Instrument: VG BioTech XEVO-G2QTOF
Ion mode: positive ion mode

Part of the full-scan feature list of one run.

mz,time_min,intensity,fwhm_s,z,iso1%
291.952,1.60,4.3e2,8,-,-
130.049,1.65,9.2e2,17,-,-
190.071,1.69,6.1e2,9,-,-
172.060,1.69,4.4e2,5,-,-
141.958,1.69,9.0e2,10,1,6
198.148,1.75,1.8e3,5,1,14
182.081,1.76,1.7e3,6,-,-
101.023,1.77,9.5e2,6,-,-
165.055,1.78,9.3e2,4,-,-
221.092,1.78,4.3e2,3,-,-
242.137,1.79,7.9e2,4,-,-
121.064,1.81,2.0e3,4,1,14
138.092,1.81,5.4e2,4,-,-
141.958,1.83,7.2e2,6,-,-
268.106,1.85,1.5e3,4,1,17
132.102,1.88,8.0e3,7,1,5
86.096,1.88,1.6e3,8,-,-
269.151,1.91,1.0e3,3,1,14
202.181,1.91,4.4e3,4,1,14
200.165,1.92,2.2e3,6,-,-
152.056,1.93,6.5e2,4,-,-
130.966,1.96,5.5e2,11,-,-
116.052,1.97,4.5e2,1,-,-
325.140,1.98,1.1e3,3,-,-
308.196,2.00,7.6e2,3,-,-
308.203,2.00,6.1e2,4,-,-
203.081,2.02,5.3e2,3,-,-
221.093,2.02,4.8e2,4,-,-
130.966,2.04,5.6e2,17,-,-
151.074,2.05,1.8e3,3,1,12
476.124,2.05,4.2e2,5,-,-
168.101,2.05,6.4e2,3,-,-
476.113,2.05,4.2e2,5,-,-
303.084,2.07,5.0e2,5,-,-
240.160,2.07,4.1e2,2,-,-
308.197,2.08,6.6e2,2,-,-
538.126,2.10,8.6e2,4,-,-
538.134,2.11,5.1e2,3,-,-
606.235,2.14,9.8e2,8,1,27
271.077,2.14,7.1e2,4,-,-
355.102,2.14,5.9e2,2,-,-
271.074,2.14,6.4e2,6,-,-
181.063,2.15,4.1e2,3,-,-
605.235,2.15,3.6e3,7,1,32
374.110,2.15,1.3e3,2,1,14
411.075,2.15,4.1e2,4,-,-
163.038,2.17,3.0e3,5,1,12
355.105,2.17,1.0e3,4,1,16
251.139,2.21,4.5e4,4,1,14
234.111,2.22,1.1e3,5,-,-
249.124,2.22,5.6e2,3,-,-
123.044,2.22,4.1e2,3,-,-
186.957,2.25,4.4e2,5,-,-
192.064,2.27,5.1e2,4,-,-
166.086,2.28,2.4e4,4,1,11
120.081,2.28,1.2e4,4,1,8
149.059,2.28,7.2e2,3,-,-
131.048,2.29,7.5e2,3,-,-
237.087,2.30,6.6e2,4,-,-
278.608,2.37,6.3e2,4,-,-
605.233,2.37,1.3e3,4,-,-
202.109,2.40,4.6e2,2,-,-
130.969,2.40,4.2e2,3,-,-
220.118,2.42,5.3e3,3,1,12
163.039,2.42,1.2e3,4,-,-
251.139,2.43,7.6e4,4,1,15
234.112,2.43,2.0e3,3,1,12
163.037,2.43,1.2e3,4,-,-
250.131,2.43,8.0e2,2,-,-
253.152,2.43,5.2e2,3,-,-
203.139,2.45,1.1e3,4,-,-
130.966,2.45,7.2e2,16,-,-
606.242,2.46,5.6e2,4,-,-
186.957,2.50,5.3e2,7,-,-
235.144,2.51,4.1e3,3,1,15
206.046,2.55,7.9e2,4,-,-
171.994,2.55,4.2e2,4,-,-
257.648,2.56,4.4e2,2,2,45
266.162,2.57,8.7e2,2,-,-
110.020,2.57,5.1e2,6,-,-
335.113,2.57,5.2e2,1,-,-
158.961,2.58,1.8e3,63,-,-
169.976,2.61,4.2e2,1,-,-
804.137,2.65,4.6e2,4,-,-
182.984,2.65,4.3e2,4,-,-
517.130,2.66,1.0e3,4,-,-
298.098,2.66,4.3e2,4,-,-
709.200,2.67,5.8e3,4,1,36
707.187,2.67,8.5e2,4,1,38
251.141,2.67,4.8e2,11,-,-
517.147,2.67,4.6e2,4,-,-
265.155,2.68,2.3e4,4,1,16
355.103,2.68,1.6e3,5,1,19
515.119,2.68,1.5e3,3,1,25
517.138,2.68,8.6e2,6,-,-
803.133,2.68,4.5e2,8,-,-
177.054,2.69,1.3e3,4,-,-
705.167,2.69,5.9e2,4,-,-
235.143,2.70,9.9e2,3,1,20
448.192,2.71,5.5e2,3,-,-
298.202,2.74,6.2e2,4,-,-
289.113,2.74,5.5e2,5,-,-
287.115,2.75,2.2e3,4,-,-
130.965,2.75,4.9e2,8,-,-
163.039,2.79,1.1e3,8,-,-
188.070,2.80,8.4e3,5,1,11
205.097,2.80,4.6e3,3,1,11
186.956,2.81,5.6e2,6,1,11
341.090,2.84,4.3e2,3,-,-
179.034,2.85,5.7e2,3,-,-
355.106,2.85,5.7e2,8,1,21
691.182,2.86,1.2e3,5,1,41
709.198,2.86,7.2e3,6,1,39
705.167,2.86,7.3e2,5,1,36
265.155,2.88,1.3e4,4,1,17
707.184,2.88,1.5e3,6,1,37
242.139,2.88,1.3e3,7,-,-
691.193,2.88,1.3e3,7,-,-
515.118,2.88,1.1e3,5,-,-
594.256,2.89,5.2e2,4,-,-
773.211,2.93,5.6e2,2,1,25
627.157,2.94,7.3e3,3,1,25
465.103,2.94,1.4e3,5,1,18
305.066,2.95,4.7e2,3,-,-
355.103,2.97,1.0e3,4,-,-
353.087,2.97,5.4e2,3,-,-
181.048,2.97,4.5e2,2,-,-
594.256,3.00,1.0e3,2,-,-
235.074,3.02,7.5e2,3,-,-
149.074,3.03,6.4e2,5,1,13
130.158,3.03,6.3e2,5,-,-
337.090,3.08,1.4e3,6,1,6
1116.194,3.08,8.7e2,5,1,106
707.178,3.08,8.5e2,6,-,-
561.113,3.08,7.6e2,5,-,-
163.039,3.10,1.2e5,5,1,11
355.102,3.10,7.7e4,5,1,18
559.110,3.10,1.4e4,5,2,59
393.058,3.10,4.7e3,8,1,16
400.159,3.10,1.4e3,7,-,-
736.153,3.10,1.4e3,5,2,82
181.049,3.10,1.2e3,6,-,-
558.610,3.10,7.3e2,5,-,-
707.187,3.10,6.6e2,7,1,51
728.166,3.10,5.6e2,6,2,81
551.120,3.10,5.0e2,8,2,39
543.135,3.10,4.5e2,6,2,79
601.083,3.10,4.1e2,9,-,-
393.059,3.11,3.9e3,6,1,20
353.086,3.11,2.8e3,6,1,29
145.027,3.11,7.2e2,3,-,-
558.101,3.11,5.6e2,5,-,-
762.101,3.11,5.4e2,5,-,-
337.093,3.11,4.7e2,7,-,-
474.258,3.13,7.3e2,4,-,-
217.156,3.15,1.3e3,4,-,-
165.055,3.15,8.6e2,6,-,-
147.044,3.18,9.8e2,4,-,-
709.203,3.18,4.2e2,10,-,-
594.255,3.22,5.0e2,5,-,-
472.244,3.22,5.5e3,6,1,27
207.139,3.23,4.5e2,5,-,-
217.155,3.25,3.9e3,4,1,9
355.105,3.27,1.5e3,3,-,-
420.186,3.27,6.3e2,2,-,-
441.115,3.28,6.6e2,3,-,-
293.118,3.30,1.6e3,5,1,15
165.053,3.31,4.4e2,4,-,-
293.115,3.31,1.2e3,5,1,20
478.152,3.32,4.1e2,5,2,70
130.966,3.32,4.3e2,13,-,-
469.147,3.33,5.6e2,3,2,43
177.055,3.35,1.3e3,3,-,-
207.064,3.35,1.1e3,3,-,-
291.175,3.35,5.6e2,3,-,-
225.077,3.35,5.5e2,3,-,-
195.067,3.37,5.4e2,3,-,-
181.049,3.39,1.5e3,4,-,-
470.228,3.39,7.8e2,5,1,38
209.153,3.39,4.9e2,8,-,-
163.039,3.40,3.7e4,4,1,9
355.102,3.40,6.2e3,4,1,16
179.033,3.40,3.8e3,4,1,9
353.087,3.40,3.2e3,5,1,33
393.058,3.40,2.5e3,5,-,-
391.042,3.40,2.3e3,5,-,-
193.070,3.40,1.3e3,4,-,-
370.112,3.40,1.2e3,4,1,27
559.108,3.40,1.1e3,3,2,63
762.116,3.40,6.8e2,5,1,42
761.104,3.40,4.6e2,3,-,-
180.035,3.40,4.4e2,4,-,-
408.009,3.40,4.4e2,4,-,-
398.144,3.40,4.4e2,3,-,-
353.085,3.41,3.1e3,5,1,34
760.093,3.41,4.9e2,4,-,-
240.159,3.45,3.0e4,4,1,14
207.138,3.49,3.5e3,4,1,13
425.156,3.49,6.2e2,4,-,-
421.147,3.49,5.9e2,4,-,-
